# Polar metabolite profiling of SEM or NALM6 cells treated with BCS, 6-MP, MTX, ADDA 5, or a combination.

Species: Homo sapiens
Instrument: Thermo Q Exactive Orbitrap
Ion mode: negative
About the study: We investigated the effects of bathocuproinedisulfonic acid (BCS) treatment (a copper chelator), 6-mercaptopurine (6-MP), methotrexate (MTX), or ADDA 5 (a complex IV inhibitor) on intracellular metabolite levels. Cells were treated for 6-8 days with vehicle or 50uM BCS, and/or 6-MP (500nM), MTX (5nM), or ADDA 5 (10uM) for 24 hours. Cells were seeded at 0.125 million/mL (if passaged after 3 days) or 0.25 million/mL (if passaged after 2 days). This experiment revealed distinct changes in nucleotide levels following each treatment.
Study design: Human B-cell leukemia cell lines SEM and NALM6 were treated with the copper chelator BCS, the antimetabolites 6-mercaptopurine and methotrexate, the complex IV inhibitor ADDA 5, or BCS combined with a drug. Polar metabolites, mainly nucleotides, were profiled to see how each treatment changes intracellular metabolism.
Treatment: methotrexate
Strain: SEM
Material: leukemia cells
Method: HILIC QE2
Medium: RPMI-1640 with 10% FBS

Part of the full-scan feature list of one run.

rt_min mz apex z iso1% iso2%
1.94 168.985 3.3e5 - - -
1.94 289.023 3.3e5 - - -
1.94 249.186 3.3e5 - - -
1.94 388.061 3.3e5 - - -
1.94 410.000 3.2e5 - - -
1.94 221.155 3.2e5 - - -
1.94 485.992 3.0e5 - - -
1.94 277.975 3.0e5 - - -
1.94 150.016 3.0e5 - - -
1.94 288.016 2.9e5 - - -
1.94 423.225 2.9e5 - - -
1.94 295.155 2.9e5 - - -
1.94 639.901 2.9e5 - - -
1.94 297.154 2.9e5 - - -
1.94 205.160 2.9e5 - - -
1.94 233.155 2.8e5 - - -
1.94 110.992 2.8e5 - - -
1.94 303.016 2.7e5 - - -
1.94 305.976 2.6e5 - - -
1.94 105.752 2.6e5 - - -
1.94 235.171 2.5e5 - - -
1.94 249.150 2.5e5 - - -
1.94 239.129 2.4e5 - - -
1.94 289.980 2.3e5 - - -
1.94 373.991 2.2e5 - - -
1.94 223.029 2.1e5 - - -
1.94 321.001 2.1e5 - - -
1.94 275.020 2.1e5 - - -
1.94 325.166 2.1e5 - - -
1.94 223.134 2.0e5 - - -
1.94 106.997 2.0e5 - - -
1.94 245.972 1.9e5 - - -
1.94 297.147 1.9e5 - - -
1.94 241.181 1.8e5 - - -
1.94 258.976 1.8e5 - - -
1.94 241.218 1.7e5 - - -
1.98 381.012 8.3e5 - - -
1.99 257.981 8.5e5 1 15 7
2.04 106.042 3.0e6 - - -
2.04 171.140 6.5e5 - - -
2.04 868.575 2.7e5 - - -
2.04 750.549 2.4e5 1 48 -
2.04 185.156 2.0e5 - - -
2.04 847.595 1.9e5 - - -
2.04 764.527 1.8e5 - - -
2.04 848.605 1.7e5 1 54 -
2.06 456.973 5.5e5 1 28 43
2.06 349.977 4.1e5 - - -
2.06 498.289 4.0e5 1 28 -
2.06 584.358 2.6e5 1 26 -
2.06 350.984 2.0e5 - - -
2.06 270.207 1.7e5 - - -
2.06 157.124 2.6e6 1 9 -
2.06 333.092 1.4e6 1 15 -
2.06 289.102 8.2e5 1 17 -
2.06 346.051 7.9e5 - - -
2.06 165.042 5.8e5 - - -
2.09 257.981 1.3e6 - - -
2.13 547.963 2.5e6 1 24 41
2.13 242.013 2.0e6 1 10 -
2.13 333.091 1.3e6 1 17 -
2.13 265.029 3.7e5 - - -
2.13 221.082 2.5e5 - - -
2.13 379.032 1.9e5 - - -
2.13 229.959 1.8e5 - - -
2.15 242.052 1.8e6 1 12 4
2.15 272.050 1.2e6 1 11 -
2.15 316.040 5.0e5 1 16 -
2.15 448.307 2.5e5 - - -
2.16 94.981 1.8e6 - - -
2.16 136.042 8.1e5 1 19 -
2.16 820.574 7.0e5 - - -
2.16 151.011 6.8e5 - - -
2.16 212.013 5.8e5 - - -
2.16 123.016 5.4e5 - - -
2.16 378.023 5.0e5 - - -
2.16 185.970 4.5e5 - - -
2.16 770.057 4.2e5 - - -
2.16 846.591 4.0e5 1 50 -
2.16 792.542 3.2e5 - - -
2.16 870.590 2.9e5 - - -
2.16 818.558 2.6e5 - - -
2.16 152.019 2.5e5 - - -
2.16 147.031 2.4e5 - - -
2.16 214.010 2.4e5 - - -
2.16 767.547 2.3e5 - - -
2.16 165.032 2.3e5 - - -
2.16 117.021 2.2e5 - - -
2.16 211.098 1.9e5 - - -
2.16 167.039 1.9e5 - - -
2.23 143.109 1.8e6 1 8 -
2.23 272.062 1.5e6 1 16 5
2.23 254.052 7.0e5 1 11 7
2.23 197.997 5.8e5 - - -
2.23 457.053 5.7e5 1 23 9
2.23 284.050 4.1e5 1 14 -
2.23 154.007 2.9e5 - - -
2.23 393.981 2.4e5 1 9 -
2.23 199.994 1.7e5 - - -
2.26 268.073 2.0e6 1 15 -
